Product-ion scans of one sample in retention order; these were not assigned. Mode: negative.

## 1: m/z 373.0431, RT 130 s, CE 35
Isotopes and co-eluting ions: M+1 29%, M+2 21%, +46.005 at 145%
373.042|20;
358.992|22;
357.013|100;
342.776|15;
327.288|16;
304.913|15;
225.006|63;
208.975|23;
206.234|14;
174.955|22;
130.890|14;
108.011|17;
107.062|15;
101.037|17;
91.021|21

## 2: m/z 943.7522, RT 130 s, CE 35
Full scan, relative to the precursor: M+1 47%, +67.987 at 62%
886.176|43;
866.139|40;
621.505|55;
489.923|33;
456.468|32;
428.959|36;
340.744|38;
299.257|100;
291.024|33;
285.317|30;
267.963|32;
185.858|26;
174.848|27;
131.034|25;
108.971|21;
102.044|17

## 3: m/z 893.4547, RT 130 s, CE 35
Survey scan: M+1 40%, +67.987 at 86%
762.911|65;
550.756|78;
336.991|75;
319.986|62;
299.258|100;
294.990|61;
272.089|73;
248.844|66;
200.955|70;
172.105|53;
172.096|58;
139.969|63;
137.002|54

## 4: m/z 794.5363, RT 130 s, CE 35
748.528|100;
694.780|30;
585.380|28;
518.021|32;
511.990|25;
497.716|26;
481.325|28;
399.333|29;
260.201|29;
183.884|26;
161.907|26;
147.093|24;
141.835|20;
99.120|16

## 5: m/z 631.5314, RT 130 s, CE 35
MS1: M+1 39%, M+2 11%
299.258|100

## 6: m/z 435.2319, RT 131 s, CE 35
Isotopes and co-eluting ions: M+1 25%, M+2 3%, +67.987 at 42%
367.245|79;
319.224|5;
299.258|100;
167.037|5;
165.040|8;
112.985|43

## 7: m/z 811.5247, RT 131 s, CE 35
608.475|91;
503.737|97;
371.825|85;
283.109|100;
245.256|78;
208.973|96;
180.106|78;
159.836|74;
158.974|76;
156.856|76;
156.022|69;
124.933|58;
115.920|60;
107.107|58;
100.933|46

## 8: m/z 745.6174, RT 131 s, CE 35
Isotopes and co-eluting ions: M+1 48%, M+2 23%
299.257|100

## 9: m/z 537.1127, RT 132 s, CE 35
513.903|12;
350.311|12;
299.843|16;
239.059|20;
229.944|12;
223.027|100;
148.065|12;
73.027|10

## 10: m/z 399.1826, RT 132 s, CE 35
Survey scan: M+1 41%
399.184|96;
359.123|49;
116.928|100;
100.933|49;
99.925|47;
81.952|40

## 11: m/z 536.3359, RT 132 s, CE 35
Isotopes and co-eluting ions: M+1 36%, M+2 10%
335.138|46;
234.745|50;
224.027|83;
223.027|100;
169.852|54;
158.093|47;
153.875|46;
138.926|49;
98.061|81;
83.957|52;
77.046|57

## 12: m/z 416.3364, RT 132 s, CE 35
239.072|20;
150.146|25;
84.009|100;
73.059|18

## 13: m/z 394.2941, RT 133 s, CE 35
309.777|100;
199.169|85;
116.844|96;
98.091|97

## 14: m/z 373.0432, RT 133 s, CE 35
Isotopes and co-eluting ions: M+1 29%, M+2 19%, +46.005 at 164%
357.012|100;
327.290|43;
247.741|22;
225.007|44;
174.955|31;
125.922|22;
124.921|36;
91.021|39

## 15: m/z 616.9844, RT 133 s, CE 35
571.347|17;
570.345|40;
556.427|11;
554.315|14;
481.297|24;
480.295|100;
462.284|12;
450.222|13;
441.076|10;
375.240|12;
325.092|11;
152.030|10

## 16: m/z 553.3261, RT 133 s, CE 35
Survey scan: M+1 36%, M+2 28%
470.512|93;
425.012|81;
379.767|100;
311.115|75;
289.127|73;
258.299|75;
152.848|85;
151.094|84;
124.893|92;
81.016|69

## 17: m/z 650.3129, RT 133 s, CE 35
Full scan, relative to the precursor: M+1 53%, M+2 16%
517.874|13;
257.872|11;
158.975|95;
115.920|62;
100.933|100

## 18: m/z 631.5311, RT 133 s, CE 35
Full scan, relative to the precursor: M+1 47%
299.258|100

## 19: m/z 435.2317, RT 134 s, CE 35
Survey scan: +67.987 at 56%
367.244|83;
299.258|100;
243.185|25;
112.985|32;
95.112|23

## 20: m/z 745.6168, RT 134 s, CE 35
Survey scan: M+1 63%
660.344|17;
635.534|13;
599.200|12;
473.321|15;
342.388|12;
337.302|13;
299.257|100;
254.041|12;
197.827|10;
164.199|10;
143.121|11;
125.167|9;
121.005|11;
103.892|7

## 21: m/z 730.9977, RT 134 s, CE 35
684.435|52;
594.383|32;
552.336|61;
547.860|26;
462.285|41;
351.994|23;
314.243|26;
254.917|38;
158.975|39;
134.988|100;
106.966|30;
98.981|23;
86.916|23

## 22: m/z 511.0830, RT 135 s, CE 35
511.083|100;
475.106|70;
465.169|61;
439.130|31;
403.154|34;
399.132|13;
333.072|56;
315.061|23;
297.168|13;
238.931|18;
193.921|12;
159.831|14;
152.122|16;
146.041|12;
118.858|13;
117.120|15;
112.985|17;
102.956|27;
91.932|13;
91.048|13;
86.874|13

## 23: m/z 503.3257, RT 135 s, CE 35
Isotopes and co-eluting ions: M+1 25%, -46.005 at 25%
503.326|100;
459.336|44;
457.281|23;
438.497|18;
338.285|20;
246.815|19;
146.887|16

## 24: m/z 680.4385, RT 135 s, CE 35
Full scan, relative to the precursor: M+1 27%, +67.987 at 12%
680.439|100;
635.417|6;
612.013|3;
611.952|3;
585.279|3;
483.348|4;
321.867|3;
320.130|3;
307.842|3;
304.319|3;
119.969|3;
95.989|3;
95.076|3

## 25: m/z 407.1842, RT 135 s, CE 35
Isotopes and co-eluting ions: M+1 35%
407.185|100;
398.674|5;
359.129|5;
333.264|6;
270.053|7;
242.057|6;
227.034|8;
171.966|4;
137.833|5

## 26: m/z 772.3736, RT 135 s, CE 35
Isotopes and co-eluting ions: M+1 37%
630.314|34;
609.804|34;
606.731|35;
594.379|68;
462.284|44;
395.687|35;
204.974|30;
182.080|25;
175.895|27;
166.936|26;
166.911|30;
158.974|100;
151.094|26;
109.123|20;
100.933|90

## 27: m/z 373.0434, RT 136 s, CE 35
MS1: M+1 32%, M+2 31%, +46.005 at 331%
357.012|36;
327.289|100;
225.006|38;
174.955|58;
146.960|66;
72.928|27

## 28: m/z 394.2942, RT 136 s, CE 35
353.201|82;
192.995|91;
185.177|92;
181.199|94;
124.855|90;
92.954|100;
66.907|97

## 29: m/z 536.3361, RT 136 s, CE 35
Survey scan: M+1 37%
490.673|22;
490.193|52;
358.095|100;
288.195|42;
271.784|20;
225.998|31;
101.897|21;
100.933|26;
89.024|24

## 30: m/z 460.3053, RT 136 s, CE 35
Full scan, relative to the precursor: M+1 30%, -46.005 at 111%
340.959|94;
258.746|100;
224.990|85;
168.197|96;
75.882|82;
69.999|75

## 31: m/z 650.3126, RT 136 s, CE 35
335.940|29;
301.872|29;
288.151|26;
280.782|31;
280.259|29;
227.905|32;
216.816|27;
158.975|86;
144.104|30;
123.120|30;
115.920|73;
107.081|27;
100.933|100;
83.027|28

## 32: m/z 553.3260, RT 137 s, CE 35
493.294|92;
449.304|100;
417.279|29;
414.951|17;
411.412|13;
259.045|12;
107.074|13;
100.933|27;
73.931|11

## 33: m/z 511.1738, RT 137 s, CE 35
475.107|28;
465.168|58;
403.153|17;
365.870|14;
333.072|100;
315.060|23;
259.157|14;
225.998|17;
186.973|12;
174.983|14;
112.985|17;
102.956|16

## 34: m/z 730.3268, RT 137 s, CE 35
684.437|100;
627.212|32;
594.386|67;
552.338|66;
462.289|87;
440.886|34;
376.104|30;
230.131|28;
226.258|26;
158.976|47;
123.159|29;
120.841|31;
100.934|79;
85.884|27

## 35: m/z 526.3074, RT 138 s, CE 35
466.096|41;
409.338|42;
408.188|100;
398.066|49;
271.967|39;
142.874|40;
115.920|43;
103.853|37

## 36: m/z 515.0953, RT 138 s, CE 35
515.096|26;
479.120|28;
477.124|12;
451.749|10;
441.146|10;
394.068|10;
310.929|19;
296.007|9;
248.028|9;
242.942|47;
242.058|9;
190.121|10;
181.989|8;
174.955|100;
173.987|10;
146.960|9;
80.066|7

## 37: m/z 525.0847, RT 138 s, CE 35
525.086|100;
445.157|10;
443.158|19;
407.185|38;
380.252|10;
336.079|8;
290.847|9;
237.147|9;
182.930|8;
143.989|8;
124.878|9

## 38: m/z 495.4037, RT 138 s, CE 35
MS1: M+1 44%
495.404|100;
489.904|8;
477.394|16;
449.146|11;
419.238|9;
320.975|8;
250.065|8;
247.234|8;
212.921|10;
96.980|7

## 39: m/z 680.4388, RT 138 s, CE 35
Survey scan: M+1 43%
680.439|100;
664.260|3;
635.417|5;
395.096|3;
394.752|4;
359.886|3;
286.186|3;
195.060|3;
180.880|3;
140.973|3;
119.138|3;
96.959|4

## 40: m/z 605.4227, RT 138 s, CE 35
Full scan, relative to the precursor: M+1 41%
605.423|43;
365.150|28;
325.183|83;
307.172|65;
291.195|46;
169.047|30;
158.975|100;
140.180|28;
115.920|35;
100.933|92;
77.937|24

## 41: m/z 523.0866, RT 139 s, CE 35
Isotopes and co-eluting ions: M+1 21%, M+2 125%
523.087|100;
453.026|12;
443.161|33;
407.185|66;
325.903|12;
301.021|11;
285.277|12;
282.993|20;
157.880|11;
123.851|11;
119.159|10;
110.976|9

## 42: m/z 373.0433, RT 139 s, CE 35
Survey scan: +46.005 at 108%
327.289|100;
304.912|18;
295.787|18;
292.833|17;
194.178|16;
174.955|43;
124.910|19;
89.033|18

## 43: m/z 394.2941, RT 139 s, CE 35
232.084|88;
231.737|95;
112.054|100;
101.109|86;
75.040|91;
72.005|94

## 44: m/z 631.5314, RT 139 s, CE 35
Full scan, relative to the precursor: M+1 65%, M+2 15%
391.802|5;
341.310|6;
332.693|6;
324.743|5;
318.330|6;
299.258|100;
180.953|5;
129.096|6

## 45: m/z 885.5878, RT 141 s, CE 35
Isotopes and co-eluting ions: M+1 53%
637.395|21;
633.559|22;
617.673|20;
564.685|24;
553.313|52;
493.293|100;
463.146|22;
463.111|20;
449.304|72;
270.251|19;
184.013|16;
171.846|19;
152.997|22;
124.133|14;
106.935|15;
106.931|15

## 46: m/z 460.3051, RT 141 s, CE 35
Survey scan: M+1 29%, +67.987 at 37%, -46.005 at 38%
449.117|99;
392.252|100;
371.357|92;
208.928|82;
179.887|83;
147.161|97

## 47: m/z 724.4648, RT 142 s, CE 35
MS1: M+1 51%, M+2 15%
724.470|100;
649.438|37;
595.251|3;
506.738|3;
476.755|3;
434.164|4;
176.046|4;
112.986|3;
107.057|4;
101.044|3;
96.960|4;
87.972|3;
83.094|3

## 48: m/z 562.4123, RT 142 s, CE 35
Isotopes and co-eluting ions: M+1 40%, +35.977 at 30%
562.412|100;
547.111|4;
539.520|4;
530.123|4;
524.074|4;
517.388|5;
481.740|4;
409.830|4;
402.828|4;
282.203|4;
275.952|4;
246.980|3;
180.171|4;
96.960|5;
92.049|4

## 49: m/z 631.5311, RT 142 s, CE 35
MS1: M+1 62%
344.901|13;
299.258|100;
209.252|15;
149.966|14

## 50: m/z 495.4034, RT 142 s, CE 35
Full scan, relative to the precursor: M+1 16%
495.404|100;
477.393|23;
365.923|11;
304.954|11;
300.208|10;
245.013|12;
225.006|10;
175.063|11

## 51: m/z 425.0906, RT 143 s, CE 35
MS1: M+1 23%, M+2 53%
425.091|55;
389.115|60;
353.138|100;
245.815|8;
235.791|8;
146.966|7;
115.019|8;
104.956|6;
97.888|7;
80.991|7

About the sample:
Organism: Homo sapiens
Mass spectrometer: Obitrap ID-X Tribrid
Method: HILIC, negative ESI, metabolomics
Decomposition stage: Skeletonised
Time: 834 days post-mortem
Material: tibial bone
Clinical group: deceased body donor
Project: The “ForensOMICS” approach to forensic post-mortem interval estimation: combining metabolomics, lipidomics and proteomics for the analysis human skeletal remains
